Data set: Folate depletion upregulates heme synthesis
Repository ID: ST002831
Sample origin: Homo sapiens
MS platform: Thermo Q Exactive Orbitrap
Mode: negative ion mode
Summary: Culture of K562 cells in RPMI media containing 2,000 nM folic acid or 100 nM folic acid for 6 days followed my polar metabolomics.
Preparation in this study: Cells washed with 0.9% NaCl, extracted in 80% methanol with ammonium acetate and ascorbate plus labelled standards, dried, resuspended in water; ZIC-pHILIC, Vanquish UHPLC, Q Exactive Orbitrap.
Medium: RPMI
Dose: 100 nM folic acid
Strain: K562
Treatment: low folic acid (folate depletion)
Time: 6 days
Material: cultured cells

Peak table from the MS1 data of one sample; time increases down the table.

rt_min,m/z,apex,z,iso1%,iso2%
6.14,186.004,8.5e4,-,-,-
6.17,225.064,8.2e4,-,-,-
6.19,276.072,3.7e5,-,-,-
6.19,258.025,2.0e5,-,-,-
6.21,214.119,2.1e5,-,-,-
6.21,300.072,1.6e5,1,14,-
6.21,199.036,9.7e4,-,-,-
6.21,850.170,8.0e4,-,-,-
6.23,284.997,2.6e5,1,12,-
6.25,193.035,3.1e5,-,-,-
6.25,201.088,2.7e5,-,-,-
6.25,345.083,1.9e5,-,-,-
6.27,265.056,7.6e4,1,8,-
6.28,233.021,8.5e4,-,-,-
6.30,260.077,8.8e4,-,-,-
6.32,223.036,2.7e5,-,-,-
6.32,90.971,1.2e5,-,-,-
6.36,146.966,2.6e5,-,-,-
6.36,385.042,9.9e4,-,-,-
6.36,188.939,7.4e4,-,-,-
6.39,268.094,1.3e5,1,17,-
6.43,215.067,2.0e5,1,11,-
6.45,327.082,8.0e4,-,-,-
6.47,283.057,6.2e5,1,11,-
6.47,307.067,1.1e5,-,-,-
6.47,299.088,1.0e5,-,-,-
6.48,364.089,1.5e5,-,-,-
6.50,368.062,1.2e5,-,-,-
6.50,141.017,1.0e5,-,-,-
6.50,185.033,9.4e4,-,-,-
6.50,373.052,7.4e4,-,-,-
6.50,174.992,7.2e4,-,-,-
6.54,154.014,5.0e5,-,-,-
6.54,349.018,3.2e5,-,-,-
6.54,232.046,2.2e5,-,-,-
6.54,295.066,1.9e5,-,-,-
6.54,231.062,1.8e5,-,-,-
6.54,327.067,1.7e5,-,-,-
6.54,209.056,1.6e5,-,-,-
6.54,150.017,1.6e5,-,-,-
6.54,301.068,1.5e5,-,-,-
6.54,677.064,1.4e5,-,-,-
6.54,539.162,1.4e5,-,-,-
6.54,302.034,1.3e5,-,-,-
6.54,139.051,1.3e5,-,-,-
6.54,372.058,1.3e5,-,-,-
6.54,131.046,1.2e5,-,-,-
6.54,268.022,1.2e5,-,-,-
6.54,391.052,1.2e5,-,-,-
6.54,303.083,9.4e4,-,-,-
6.54,314.052,9.2e4,-,-,-
6.54,291.060,8.2e4,-,-,-
6.56,335.062,2.9e5,1,24,-
6.56,597.121,2.8e5,1,26,-
6.56,334.078,2.5e5,-,-,-
6.56,223.046,1.5e5,-,-,-
6.56,619.105,1.2e5,-,-,-
6.56,264.072,9.0e4,-,-,-
6.56,227.067,7.8e4,-,-,-
6.57,331.078,6.9e5,1,11,-
6.57,267.014,5.4e5,-,-,-
6.57,146.046,4.8e5,-,-,-
6.57,173.009,4.7e5,-,-,-
6.57,125.035,4.2e5,-,-,-
6.57,293.051,3.4e5,-,-,-
6.57,260.041,3.2e5,-,-,-
6.57,241.083,2.8e5,-,-,-
6.57,81.760,2.8e5,-,-,-
6.57,250.056,2.7e5,-,-,-
6.57,220.046,2.6e5,-,-,-
6.57,274.056,2.5e5,-,-,-
6.57,111.020,2.4e5,-,-,-
6.57,141.030,2.3e5,-,-,-
6.57,313.068,1.9e5,-,-,-
6.57,295.009,1.9e5,1,17,-
6.57,217.035,1.7e5,-,-,-
6.57,286.057,1.6e5,-,-,-
6.57,328.065,1.5e5,-,-,-
6.57,221.066,1.3e5,-,-,-
6.57,537.049,1.3e5,-,-,-
6.57,145.051,1.2e5,-,-,-
6.57,127.040,1.2e5,-,-,-
6.57,297.072,1.1e5,-,-,-
6.57,259.093,1.1e5,-,-,-
6.57,255.062,1.1e5,-,-,-
6.57,249.061,1.1e5,-,-,-
6.57,139.015,1.1e5,-,-,-
6.57,174.041,1.0e5,-,-,-
6.57,245.041,1.0e5,-,-,-
6.57,316.067,1.0e5,-,-,-
6.57,87.009,9.7e4,-,-,-
6.57,231.051,8.3e4,-,-,-
6.57,289.056,8.3e4,-,-,-
6.57,326.051,7.9e4,-,-,-
6.57,339.046,7.7e4,-,-,-
6.59,282.038,1.2e5,-,-,-
6.61,119.035,3.9e5,-,-,-
6.61,169.025,3.8e5,-,-,-
6.61,103.004,3.4e5,-,-,-
6.61,351.057,2.6e5,-,-,-
6.61,413.036,2.1e5,1,13,-
6.61,226.035,2.0e5,-,-,-
6.61,171.030,1.9e5,-,-,-
6.61,230.030,1.8e5,-,-,-
6.61,183.041,1.3e5,-,-,-
6.61,238.035,1.0e5,-,-,-
6.61,323.062,9.9e4,-,-,-
6.61,241.035,9.3e4,-,-,-
6.61,256.958,8.3e4,-,-,-
6.61,460.072,8.3e4,-,-,-
6.61,250.012,7.6e4,-,-,-
6.63,563.089,1.2e5,1,24,-
6.64,187.092,7.2e5,-,-,-
6.64,199.025,6.2e5,-,-,-
6.64,187.043,5.5e5,-,-,-
6.64,128.011,4.6e5,-,-,-
6.64,342.046,4.5e5,-,-,-
6.64,142.998,4.5e5,-,-,-
6.64,136.988,4.3e5,-,-,-
6.64,187.054,4.1e5,-,-,-
6.64,250.020,3.6e5,-,-,-
6.64,299.041,3.5e5,-,-,-
6.64,271.046,2.5e5,1,6,-
6.64,202.036,2.4e5,-,-,-
6.64,313.020,2.1e5,-,-,-
6.64,126.020,2.1e5,-,-,-
6.64,398.112,2.0e5,-,-,-
6.64,71.014,1.8e5,-,-,-
6.64,304.067,1.7e5,-,-,-
6.64,349.041,1.6e5,-,-,-
6.64,268.046,1.5e5,-,-,-
6.64,240.051,1.5e5,-,-,-
6.64,96.993,1.4e5,-,-,-
6.64,334.041,1.3e5,-,-,-
6.64,144.030,1.2e5,-,-,-
6.64,301.056,1.2e5,-,-,-
6.64,383.043,1.2e5,-,-,-
6.64,299.088,1.1e5,-,-,-
6.64,262.056,1.1e5,-,-,-
6.64,257.042,1.0e5,-,-,-
6.64,326.028,1.0e5,-,-,-
6.64,309.009,9.8e4,-,-,-
6.64,87.045,9.2e4,-,-,-
6.64,456.078,8.5e4,-,-,-
6.64,357.057,8.4e4,-,-,-
6.64,302.087,8.4e4,-,-,-
6.64,344.062,7.9e4,-,-,-
6.64,404.084,7.7e4,-,-,-
6.66,356.062,2.6e5,-,-,-
6.66,271.007,1.6e5,-,-,-
6.68,233.030,6.7e5,-,-,-
6.68,309.036,6.3e5,1,11,-
6.68,98.001,5.2e5,-,-,-
6.68,343.031,3.9e5,-,-,-
6.68,180.975,3.3e5,-,-,-
6.68,151.999,3.1e5,-,-,-
6.68,256.046,3.0e5,-,-,-
6.68,145.014,2.9e5,-,-,-
6.68,272.041,2.7e5,-,-,-
6.68,245.030,2.6e5,-,-,-
6.68,388.052,2.5e5,-,-,-
6.68,370.041,2.2e5,1,8,-
6.68,258.025,2.1e5,-,-,-
6.68,303.035,2.0e5,-,-,-
6.68,396.031,1.9e5,-,-,-
6.68,101.024,1.9e5,-,-,-
6.68,244.046,1.8e5,-,-,-
6.68,342.083,1.6e5,-,-,-
6.68,333.046,1.4e5,-,-,-
6.68,117.019,1.4e5,-,-,-
6.68,152.983,1.4e5,-,-,-
6.68,115.040,1.4e5,-,-,-
6.68,113.024,1.4e5,-,-,-
6.68,389.072,1.3e5,-,-,-
6.68,302.051,1.2e5,-,-,-
6.68,258.062,1.2e5,-,-,-
6.68,287.088,1.0e5,-,-,-
6.68,284.040,9.5e4,-,-,-
6.68,241.046,9.3e4,-,-,-
6.68,350.072,8.8e4,-,-,-
6.68,234.062,8.6e4,-,-,-
6.68,285.042,8.4e4,-,-,-
6.68,311.169,7.7e4,-,-,-
6.68,310.057,7.4e4,-,-,-
6.70,607.053,2.6e5,1,30,-
6.72,184.025,7.4e5,-,-,-
6.72,192.051,7.0e5,-,-,-
6.72,253.046,6.6e5,-,-,-
6.72,345.046,3.4e5,-,-,-
6.72,186.994,3.2e5,-,-,-
6.72,177.012,2.8e5,-,-,-
6.72,131.035,2.6e5,-,-,-
6.72,340.067,2.5e5,-,-,-
6.72,413.013,2.3e5,-,-,-
6.72,115.076,2.0e5,-,-,-
6.72,332.062,2.0e5,-,-,-
6.72,346.041,1.9e5,-,-,-
6.72,321.046,1.9e5,-,-,-
6.72,102.020,1.8e5,-,-,-
6.72,189.040,1.6e5,-,-,-
